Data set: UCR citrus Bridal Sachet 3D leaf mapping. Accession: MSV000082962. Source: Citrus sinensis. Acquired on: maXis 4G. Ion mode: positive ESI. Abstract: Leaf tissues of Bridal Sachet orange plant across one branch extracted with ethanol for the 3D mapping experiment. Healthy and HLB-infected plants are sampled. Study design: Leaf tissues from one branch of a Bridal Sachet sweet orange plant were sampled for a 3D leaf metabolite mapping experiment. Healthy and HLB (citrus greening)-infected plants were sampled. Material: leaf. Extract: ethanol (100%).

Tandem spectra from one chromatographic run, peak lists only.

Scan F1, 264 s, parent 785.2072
95.082 (3)
99.045 (3)
163.110 (3)
171.086 (6)
195.065 (3)
220.177 (5)
227.067 (4)
273.251 (3)
275.213 (4)
279.039 (3)
287.117 (4)
359.152 (3)
381.064 (9)
382.055 (6)
396.076 (13)
397.087 (19)
411.106 (100)
412.105 (21)
413.117 (5)
423.221 (3)
443.306 (4)
457.142 (5)
487.318 (3)
489.158 (4)
515.304 (3)
590.312 (3)
607.384 (3)
649.245 (4)
692.305 (3)
731.343 (4)
748.200 (4)
763.387 (4)
781.341 (3)
781.399 (6)
781.449 (7)
783.336 (3)

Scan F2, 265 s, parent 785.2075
111.060 (14)
147.115 (11)
150.025 (13)
207.068 (16)
212.083 (12)
224.067 (11)
233.154 (17)
237.091 (12)
271.013 (13)
285.135 (15)
299.154 (13)
311.070 (14)
345.051 (12)
381.111 (14)
396.078 (35)
397.092 (13)
406.133 (12)
411.102 (100)
412.120 (26)
417.149 (12)
433.141 (14)
441.175 (13)
453.132 (12)
489.350 (15)
503.260 (19)
548.620 (13)
564.735 (14)
731.349 (19)
738.255 (13)
743.341 (12)
745.404 (14)
747.315 (17)
748.713 (14)
781.141 (16)
781.409 (15)
783.381 (22)

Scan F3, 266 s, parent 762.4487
83.086 (23)
97.066 (12)
101.059 (12)
127.036 (21)
128.048 (14)
131.051 (11)
133.085 (32)
165.088 (21)
169.129 (14)
177.112 (15)
204.077 (16)
215.102 (12)
249.104 (11)
264.129 (12)
272.905 (14)
279.092 (13)
307.129 (13)
319.110 (12)
329.085 (14)
330.101 (15)
337.272 (12)
444.186 (12)
463.132 (24)
467.414 (13)
479.360 (41)
480.367 (38)
497.366 (81)
498.370 (25)
515.731 (12)
564.235 (13)
610.277 (12)
663.392 (12)
699.866 (17)
723.275 (12)
723.407 (25)
762.445 (100)

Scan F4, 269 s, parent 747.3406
125.095 (6)
136.117 (6)
153.016 (7)
181.084 (9)
184.048 (9)
235.956 (8)
257.066 (11)
260.984 (7)
275.205 (6)
296.831 (6)
315.092 (7)
319.100 (13)
347.102 (40)
349.236 (9)
350.244 (10)
363.098 (7)
363.136 (7)
364.236 (6)
366.248 (6)
368.255 (10)
373.130 (23)
401.024 (6)
421.135 (15)
463.893 (7)
472.124 (6)
486.196 (9)
493.155 (16)
517.728 (8)
583.293 (6)
593.206 (7)
593.240 (12)
620.243 (6)
635.266 (10)
661.265 (50)
662.262 (8)
747.344 (100)

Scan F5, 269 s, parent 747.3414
124.084 (10)
128.044 (9)
142.072 (8)
153.041 (9)
175.120 (9)
207.064 (9)
211.098 (7)
213.027 (9)
219.101 (9)
247.142 (8)
285.041 (11)
315.088 (8)
329.263 (7)
343.078 (50)
344.087 (23)
346.070 (12)
357.121 (9)
365.107 (14)
373.130 (100)
373.222 (20)
374.134 (23)
375.132 (12)
395.098 (12)
411.096 (8)
444.164 (8)
453.106 (9)
462.228 (9)
493.129 (18)
555.219 (8)
595.214 (7)
619.251 (12)
661.248 (20)
677.767 (9)
694.316 (9)
721.708 (9)
747.339 (78)

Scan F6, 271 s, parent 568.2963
99.045 (100)
100.048 (10)
109.101 (8)
127.106 (7)
137.093 (11)
139.114 (11)
143.073 (6)
151.040 (12)
169.061 (6)
174.101 (7)
189.119 (8)
189.160 (6)
219.160 (7)
223.071 (8)
229.032 (7)
229.142 (8)
232.124 (6)
271.060 (8)
285.072 (8)
286.925 (10)
293.149 (8)
303.138 (7)
347.174 (9)
349.193 (9)
350.254 (10)
365.066 (7)
395.102 (10)
433.698 (8)
447.284 (7)
470.848 (8)
485.079 (7)
517.246 (9)
519.164 (7)
530.754 (11)
551.280 (20)
568.297 (69)

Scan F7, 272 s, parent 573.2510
143.081 (3)
168.098 (4)
191.054 (3)
211.086 (3)
227.071 (4)
255.138 (6)
285.085 (5)
285.127 (3)
287.281 (4)
292.122 (6)
306.131 (6)
308.890 (7)
309.068 (4)
322.868 (6)
325.256 (4)
326.114 (5)
335.080 (4)
362.030 (3)
375.160 (4)
413.141 (4)
414.933 (5)
436.014 (4)
452.183 (3)
472.016 (4)
473.229 (4)
480.268 (6)
501.217 (3)
526.505 (14)
543.629 (4)
545.692 (4)
553.299 (3)
570.288 (7)
570.773 (4)
571.242 (3)
571.305 (7)
573.251 (100)

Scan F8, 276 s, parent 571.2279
91.051 (3)
112.084 (2)
115.051 (3)
117.069 (11)
118.077 (6)
119.084 (2)
131.084 (6)
147.057 (8)
159.116 (40)
160.117 (5)
177.056 (2)
177.130 (8)
178.133 (3)
180.053 (2)
184.103 (2)
201.137 (2)
249.053 (2)
273.031 (2)
285.233 (2)
305.170 (5)
323.174 (21)
324.180 (10)
353.036 (2)
353.128 (2)
398.084 (3)
424.188 (3)
453.223 (3)
457.247 (2)
461.114 (2)
526.490 (2)
551.526 (2)
552.659 (2)
559.660 (2)
568.222 (2)
569.291 (67)
571.227 (100)

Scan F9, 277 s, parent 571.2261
116.063 (8)
117.069 (12)
129.020 (8)
145.048 (6)
147.056 (9)
158.964 (6)
159.109 (9)
162.056 (9)
177.053 (6)
177.119 (8)
180.074 (6)
207.060 (8)
210.105 (8)
213.162 (7)
232.126 (8)
241.140 (6)
251.104 (7)
255.018 (6)
258.107 (7)
265.120 (9)
275.165 (7)
285.201 (6)
305.163 (9)
307.249 (9)
321.166 (7)
323.188 (23)
351.257 (7)
428.951 (8)
436.132 (6)
463.657 (7)
469.827 (18)
526.509 (12)
527.500 (7)
569.292 (100)
569.359 (11)
571.234 (23)

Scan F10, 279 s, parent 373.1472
96.053 (61)
125.024 (34)
156.035 (43)
166.842 (23)
175.149 (27)
177.009 (26)
193.051 (35)
203.016 (24)
205.046 (41)
209.146 (36)
231.013 (32)
248.032 (32)
252.091 (55)
253.049 (24)
270.986 (24)
271.060 (32)
286.316 (41)
290.099 (30)
292.120 (47)
293.051 (39)
296.877 (36)
297.079 (39)
298.090 (28)
303.897 (31)
311.198 (35)
315.085 (24)
316.060 (39)
327.041 (24)
328.055 (36)
342.044 (24)
342.076 (38)
343.086 (100)
344.086 (50)
355.182 (27)
359.040 (27)
360.104 (35)

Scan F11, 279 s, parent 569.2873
102.053 (3)
120.096 (2)
127.039 (2)
159.030 (2)
159.116 (2)
163.027 (2)
171.107 (3)
189.054 (2)
221.075 (2)
223.086 (2)
240.111 (2)
256.963 (2)
258.189 (2)
259.209 (2)
277.136 (2)
285.237 (2)
307.124 (2)
311.184 (3)
323.167 (2)
332.103 (2)
349.067 (2)
349.250 (3)
366.125 (2)
370.108 (3)
401.178 (2)
457.211 (3)
458.231 (2)
466.321 (2)
471.223 (3)
471.753 (2)
481.197 (2)
489.730 (2)
553.267 (3)
567.271 (8)
567.326 (2)
569.291 (100)

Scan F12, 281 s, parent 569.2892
85.035 (11)
91.054 (9)
117.055 (9)
133.098 (8)
134.108 (9)
135.115 (9)
149.132 (14)
164.103 (8)
176.043 (8)
178.028 (8)
204.046 (8)
219.049 (8)
223.092 (10)
224.976 (9)
231.029 (9)
235.057 (12)
236.181 (12)
283.016 (9)
315.193 (8)
351.244 (8)
370.150 (9)
386.069 (9)
406.126 (9)
407.206 (12)
412.130 (11)
431.074 (9)
438.129 (11)
467.137 (11)
481.267 (9)
500.589 (9)
511.163 (8)
526.506 (16)
550.167 (8)
552.039 (9)
561.311 (11)
569.297 (100)

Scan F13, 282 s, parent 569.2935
109.025 (6)
139.041 (5)
140.067 (6)
147.107 (8)
153.047 (7)
178.926 (6)
187.148 (5)
188.115 (13)
231.166 (7)
247.156 (13)
273.278 (6)
276.155 (13)
294.119 (8)
302.246 (8)
311.125 (8)
403.201 (7)
407.234 (6)
454.184 (7)
457.203 (18)
462.558 (7)
464.970 (7)
478.017 (7)
478.240 (6)
487.268 (7)
513.207 (5)
526.521 (7)
526.747 (5)
530.295 (6)
537.309 (7)
560.829 (7)
561.711 (7)
566.276 (6)
566.344 (5)
567.271 (9)
567.710 (9)
569.292 (100)

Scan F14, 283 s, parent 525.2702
95.087 (17)
124.100 (26)
127.037 (13)
133.099 (29)
134.106 (14)
140.067 (14)
145.044 (18)
159.083 (13)
173.038 (20)
175.149 (21)
206.113 (17)
225.083 (14)
231.213 (13)
232.058 (13)
240.023 (13)
243.142 (13)
245.148 (15)
259.202 (26)
259.240 (13)
260.212 (40)
276.152 (14)
277.179 (20)
277.213 (100)
278.219 (92)
287.179 (18)
318.192 (15)
338.984 (16)
392.251 (30)
400.245 (13)
402.243 (15)
404.271 (14)
435.668 (16)
439.200 (14)
472.228 (13)
505.260 (14)
523.724 (17)

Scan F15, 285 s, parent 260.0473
114.945 (6)
123.080 (6)
149.043 (6)
150.047 (8)
150.978 (16)
151.021 (7)
167.028 (7)
167.059 (7)
168.981 (8)
186.042 (9)
187.027 (11)
192.997 (8)
194.996 (8)
195.032 (17)
196.013 (8)
208.032 (11)
209.007 (15)
210.006 (6)
210.024 (7)
210.999 (6)
212.013 (6)
212.974 (5)
216.999 (7)
223.061 (32)
224.063 (95)
225.041 (100)
226.042 (58)
227.037 (51)
227.081 (7)
228.028 (13)
229.016 (9)
241.028 (6)
243.057 (6)
244.002 (7)
254.044 (6)
260.049 (50)

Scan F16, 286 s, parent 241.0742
91.057 (7)
129.100 (10)
133.001 (15)
136.126 (13)
168.067 (9)
173.078 (6)
179.034 (7)
186.037 (12)
193.096 (6)
198.986 (7)
206.028 (5)
207.031 (8)
209.012 (10)
211.017 (9)
221.186 (7)
223.063 (100)
224.060 (12)
225.044 (53)
226.044 (51)
226.919 (6)
227.022 (17)
227.045 (10)
228.018 (6)

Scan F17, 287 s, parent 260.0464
131.001 (9)
149.011 (6)
151.025 (12)
168.023 (10)
176.125 (7)
186.025 (15)
188.017 (9)
192.996 (8)
195.033 (36)
207.037 (25)
209.009 (16)
210.017 (7)
211.014 (7)
217.032 (7)
221.939 (7)
222.104 (14)
223.067 (44)
224.067 (94)
225.050 (100)
225.107 (5)
225.751 (5)
226.012 (7)
226.049 (56)
226.096 (16)
227.038 (80)
228.026 (22)
229.023 (8)
232.977 (9)
241.007 (6)
243.050 (12)

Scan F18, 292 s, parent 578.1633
93.070 (5)
155.097 (5)
163.109 (6)
227.038 (5)
229.143 (5)
230.139 (6)
234.024 (6)
241.186 (5)
266.239 (6)
290.020 (5)
297.220 (6)
308.033 (8)
351.250 (23)
352.256 (7)
362.312 (6)
371.056 (43)
372.066 (5)
373.070 (7)
373.126 (8)
376.044 (6)
379.073 (9)
385.101 (8)
386.084 (29)
386.330 (10)
395.096 (7)
395.119 (8)
402.106 (5)
413.164 (6)
420.023 (5)
547.124 (8)
552.599 (6)
562.602 (7)
563.647 (6)
571.146 (6)
576.414 (9)
578.163 (100)

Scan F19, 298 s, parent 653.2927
107.083 (7)
149.098 (8)
150.100 (9)
215.114 (10)
249.025 (7)
269.111 (7)
271.186 (10)
279.145 (11)
280.049 (7)
299.145 (7)
311.046 (7)
321.081 (7)
332.173 (8)
365.068 (15)
365.155 (7)
369.147 (8)
395.108 (100)
396.117 (55)
397.081 (12)
397.135 (33)
409.249 (8)
439.974 (7)
448.256 (7)
455.258 (8)
458.229 (7)
467.045 (9)
469.717 (9)
480.304 (11)
500.720 (12)
530.945 (7)
572.199 (9)
574.201 (7)
575.016 (9)
618.556 (13)
619.003 (8)
651.361 (10)

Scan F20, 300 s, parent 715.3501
133.090 (2)
158.994 (2)
163.111 (3)
267.159 (4)
283.081 (2)
309.133 (2)
319.142 (2)
327.103 (2)
347.086 (4)
348.220 (2)
351.252 (2)
352.256 (8)
353.261 (3)
354.835 (2)
357.169 (3)
361.678 (2)
389.914 (2)
401.218 (3)
402.160 (2)
406.145 (2)
419.149 (2)
426.999 (2)
493.161 (5)
533.314 (2)
544.209 (2)
553.295 (3)
554.312 (2)
592.362 (3)
646.305 (2)
690.289 (3)
712.326 (3)
712.349 (3)
712.417 (2)
713.342 (7)
713.449 (2)
715.352 (100)

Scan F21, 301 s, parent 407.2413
79.053 (8)
81.069 (10)
85.022 (10)
107.116 (4)
123.080 (5)
145.100 (10)
169.089 (8)
187.044 (4)
207.139 (5)
225.069 (6)
252.992 (9)
257.043 (9)
277.214 (6)
278.937 (8)
279.140 (7)
314.196 (8)
335.863 (8)
340.241 (5)
347.081 (9)
348.065 (8)
350.384 (5)
353.176 (10)
359.150 (10)
365.091 (6)
366.029 (8)
371.120 (4)
382.054 (7)
390.094 (6)
394.133 (12)
405.228 (17)
405.283 (8)
405.316 (7)
407.236 (100)

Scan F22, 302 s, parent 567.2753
140.072 (5)
145.061 (4)
147.054 (4)
175.031 (4)
176.145 (4)
214.111 (3)
217.114 (5)
221.146 (7)
229.154 (4)
247.032 (3)
258.913 (5)
259.037 (6)
269.098 (6)
279.274 (5)
299.058 (4)
315.043 (4)
315.112 (3)
335.085 (5)
347.098 (4)
347.168 (5)
357.161 (5)
360.254 (4)
370.069 (5)
371.120 (5)
395.050 (4)
398.765 (7)
405.217 (3)
464.686 (7)
493.772 (6)
496.252 (3)
505.909 (9)
511.699 (5)
521.211 (3)
547.311 (3)
565.280 (4)
567.278 (100)

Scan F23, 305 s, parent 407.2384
129.003 (7)
165.052 (4)
201.002 (9)
235.123 (5)
248.991 (8)
261.003 (13)
266.060 (8)
269.099 (8)
274.901 (9)
279.151 (10)
289.032 (6)
291.990 (7)
296.129 (8)
299.045 (8)
303.086 (9)
326.966 (7)
346.103 (7)
357.117 (7)
359.962 (5)
373.054 (5)
405.176 (17)
407.241 (100)

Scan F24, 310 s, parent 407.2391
111.080 (3)
133.077 (5)
145.101 (5)
171.063 (3)
172.876 (2)
177.020 (4)
183.026 (4)
191.070 (3)
192.075 (4)
193.007 (3)
202.102 (3)
211.127 (3)
232.128 (4)
241.071 (37)
242.067 (5)
270.863 (3)
287.016 (3)
301.076 (3)
301.153 (3)
333.141 (4)
344.763 (3)
347.150 (3)
350.030 (3)
357.095 (5)
361.656 (3)
364.059 (4)
367.074 (4)
375.057 (3)
380.797 (3)
382.095 (3)
384.148 (3)
385.185 (4)
398.198 (4)
405.109 (7)
405.153 (36)
407.240 (100)

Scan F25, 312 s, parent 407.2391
137.083 (4)
165.019 (5)
182.982 (5)
183.033 (12)
211.030 (5)
229.030 (5)
241.070 (25)
259.113 (4)
269.062 (7)
276.108 (8)
277.152 (7)
283.021 (10)
285.101 (4)
287.115 (4)
293.185 (6)
321.095 (3)
353.171 (4)
367.016 (6)
367.175 (5)
391.173 (6)
405.116 (3)
405.150 (12)
405.259 (20)
407.244 (100)

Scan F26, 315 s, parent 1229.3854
395.073 (17)
396.076 (3)
410.098 (6)
425.121 (100)
426.124 (21)
427.125 (3)
623.177 (3)
623.682 (2)
827.252 (22)
828.256 (10)
829.259 (3)

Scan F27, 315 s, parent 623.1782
165.050 (7)
233.039 (5)
284.029 (3)
288.839 (3)
320.036 (5)
329.044 (5)
344.053 (3)
381.062 (3)
386.050 (5)
387.035 (3)
388.109 (3)
391.770 (4)
392.069 (10)
392.329 (3)
393.250 (3)
395.072 (4)
399.769 (3)
400.085 (4)
401.073 (49)
402.074 (13)
407.090 (8)
409.081 (17)
410.082 (8)
416.087 (20)
417.096 (8)
420.175 (3)
421.753 (4)
424.092 (4)
424.125 (3)
431.119 (5)
593.137 (6)
608.144 (4)
608.652 (6)
616.662 (5)
621.332 (4)
623.175 (100)

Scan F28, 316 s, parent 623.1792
121.059 (10)
192.054 (10)
228.968 (10)
233.040 (21)
242.053 (9)
248.004 (11)
279.157 (11)
320.176 (9)
330.054 (18)
333.021 (14)
353.066 (11)
359.108 (14)
386.050 (20)
392.064 (9)
400.079 (13)
401.027 (11)
401.071 (35)
402.065 (24)
407.092 (9)
408.087 (10)
409.072 (10)
416.091 (39)
417.068 (13)
417.100 (16)
425.132 (11)
425.172 (11)
431.117 (10)
432.132 (11)
448.917 (9)
523.626 (13)
538.280 (9)
592.748 (11)
593.130 (15)
615.667 (12)
616.156 (12)
623.172 (100)

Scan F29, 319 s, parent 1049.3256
335.052 (4)
350.079 (3)
365.099 (100)
366.104 (17)
367.105 (4)
707.211 (23)
708.218 (6)

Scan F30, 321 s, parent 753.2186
259.210 (3)
335.049 (9)
350.074 (4)
351.082 (5)
353.104 (2)
365.099 (100)
365.200 (3)
366.105 (20)
367.108 (4)
367.214 (2)
387.115 (2)
408.241 (4)
411.104 (11)
532.013 (2)
549.256 (2)
593.720 (2)
687.208 (2)
751.377 (3)

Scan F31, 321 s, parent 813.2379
177.053 (3)
215.148 (2)
267.168 (3)
282.996 (3)
347.070 (2)
365.109 (3)
381.070 (2)
388.047 (2)
395.076 (16)
396.077 (10)
397.090 (2)
400.947 (2)
409.262 (3)
410.102 (3)
411.111 (9)
412.103 (4)
412.981 (3)
423.248 (2)
425.016 (3)
425.120 (100)
426.130 (21)
427.128 (5)
443.131 (5)
469.260 (2)
477.278 (2)
571.044 (3)
711.643 (3)
719.366 (2)
788.165 (2)
810.111 (4)
810.405 (2)

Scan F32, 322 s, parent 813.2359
159.116 (3)
185.123 (5)
206.056 (3)
208.039 (3)
209.078 (5)
241.073 (5)
243.065 (4)
253.141 (4)
286.872 (3)
338.167 (4)
365.096 (8)
393.139 (3)
393.984 (5)
395.076 (21)
396.076 (9)
407.240 (8)
410.099 (17)
411.101 (16)
425.120 (100)
426.124 (18)
426.155 (7)
427.130 (7)
428.083 (4)
471.269 (3)
473.297 (4)
477.252 (3)
495.288 (5)
510.237 (4)
540.729 (3)
541.213 (4)
561.277 (3)
609.048 (3)
609.090 (3)
617.347 (4)
686.897 (4)
715.559 (4)

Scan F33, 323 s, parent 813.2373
135.117 (7)
205.084 (6)
226.093 (10)
266.117 (6)
269.164 (6)
318.108 (8)
336.835 (7)
374.146 (6)
395.072 (42)
396.086 (13)
405.061 (8)
407.239 (47)
408.243 (18)
410.092 (15)
411.107 (15)
414.860 (6)
425.041 (7)
425.122 (100)
426.123 (44)
427.121 (14)
427.197 (6)
428.138 (6)
443.132 (6)
444.154 (10)
471.217 (11)
485.182 (8)
511.859 (6)
519.012 (8)
549.204 (9)
609.322 (8)
630.699 (7)
723.402 (6)
792.954 (8)
809.316 (6)
810.552 (6)
811.397 (9)

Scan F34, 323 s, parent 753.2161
95.084 (8)
129.054 (7)
145.050 (7)
165.090 (9)
171.116 (8)
212.268 (7)
213.053 (9)
259.049 (8)
271.062 (12)
274.928 (7)
293.207 (11)
301.173 (7)
318.677 (11)
325.052 (8)
338.105 (9)
348.098 (12)
365.001 (8)
365.103 (100)
366.097 (21)
367.062 (8)
367.199 (11)
367.247 (11)
374.251 (10)
407.247 (34)
408.246 (15)
409.247 (9)
411.105 (12)
415.010 (7)
427.299 (10)
515.255 (8)
527.323 (12)
607.238 (8)
682.289 (7)
685.008 (8)
696.324 (7)
737.411 (9)

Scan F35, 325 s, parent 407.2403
99.080 (2)
124.081 (2)
139.072 (1)
182.022 (1)
189.037 (2)
208.018 (2)
217.073 (2)
232.961 (1)
255.042 (2)
285.124 (3)
286.096 (1)
296.233 (1)
315.038 (2)
324.947 (2)
344.916 (3)
347.184 (2)
349.181 (4)
351.159 (2)
357.128 (2)
365.090 (3)
366.102 (2)
374.097 (2)
374.134 (2)
375.094 (1)
376.099 (2)
379.245 (1)
396.087 (3)
401.984 (1)
403.138 (2)
404.427 (2)
405.019 (2)
405.132 (3)
405.161 (2)
405.232 (7)
405.256 (6)
407.238 (100)

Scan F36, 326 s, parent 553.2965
85.027 (8)
115.964 (6)
164.961 (7)
186.009 (6)
188.983 (7)
210.898 (5)
222.066 (5)
224.130 (6)
234.156 (8)
247.153 (5)
261.204 (6)
284.124 (6)
291.077 (6)
334.181 (5)
335.146 (6)
370.878 (7)
379.192 (6)
389.235 (5)
391.245 (8)
393.189 (8)
397.277 (5)
401.124 (7)
407.792 (6)
435.708 (5)
450.983 (6)
478.994 (7)
483.972 (5)
484.992 (4)
491.804 (5)
494.197 (6)
505.284 (6)
507.186 (5)
526.989 (16)
527.495 (7)
551.282 (100)
553.301 (84)

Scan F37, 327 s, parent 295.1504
81.069 (9)
107.062 (11)
108.088 (9)
117.092 (8)
128.044 (7)
142.019 (8)
149.059 (9)
169.069 (9)
172.950 (8)
173.132 (7)
189.097 (11)
193.049 (16)
207.100 (12)
209.117 (12)
213.166 (12)
223.136 (10)
226.265 (16)
237.104 (11)
249.144 (11)
250.058 (17)
252.082 (5)
252.893 (6)
275.199 (10)
276.209 (21)
295.148 (100)

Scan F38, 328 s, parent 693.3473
91.038 (4)
115.053 (3)
120.088 (4)
132.079 (3)
136.042 (4)
161.134 (3)
185.064 (4)
207.133 (4)
217.047 (4)
219.063 (4)
243.092 (4)
269.232 (3)
281.168 (5)
300.070 (4)
317.937 (3)
340.095 (3)
342.198 (4)
349.191 (3)
373.124 (10)
373.158 (3)
374.082 (4)
425.122 (3)
454.320 (4)
465.145 (5)
465.213 (9)
466.217 (5)
467.216 (5)
470.209 (5)
500.213 (4)
503.011 (3)
513.164 (3)
532.300 (3)
604.745 (4)
673.273 (4)
691.021 (3)
693.344 (100)

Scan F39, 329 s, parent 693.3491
112.071 (3)
147.110 (5)
148.116 (3)
195.024 (3)
270.118 (5)
274.271 (4)
281.173 (3)
307.234 (3)
339.147 (5)
345.933 (4)
373.133 (6)
400.740 (5)
403.068 (6)
409.851 (6)
425.117 (5)
447.176 (6)
447.222 (3)
465.203 (17)
466.206 (4)
469.172 (5)
469.204 (12)
472.204 (3)
477.277 (5)
509.077 (4)
526.670 (4)
531.286 (4)
543.091 (8)
553.318 (4)
584.971 (4)
592.647 (3)
604.728 (4)
622.247 (4)
650.275 (4)
690.818 (4)
691.326 (4)
693.345 (100)

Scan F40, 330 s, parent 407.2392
200.891 (4)
233.184 (4)
247.083 (4)
247.096 (6)
259.081 (5)
278.868 (4)
290.099 (4)
295.122 (3)
300.999 (4)
309.158 (5)
310.212 (2)
313.338 (4)
313.378 (4)
317.053 (6)
322.113 (4)
330.066 (7)
334.997 (3)
341.049 (3)
345.070 (7)
363.140 (3)
364.052 (5)
364.847 (4)
367.113 (12)
374.096 (5)
375.072 (5)
375.213 (6)
389.188 (6)
390.122 (15)
398.938 (4)
404.149 (4)
404.674 (6)
405.117 (7)
405.148 (3)
405.219 (7)
405.279 (3)
407.238 (100)
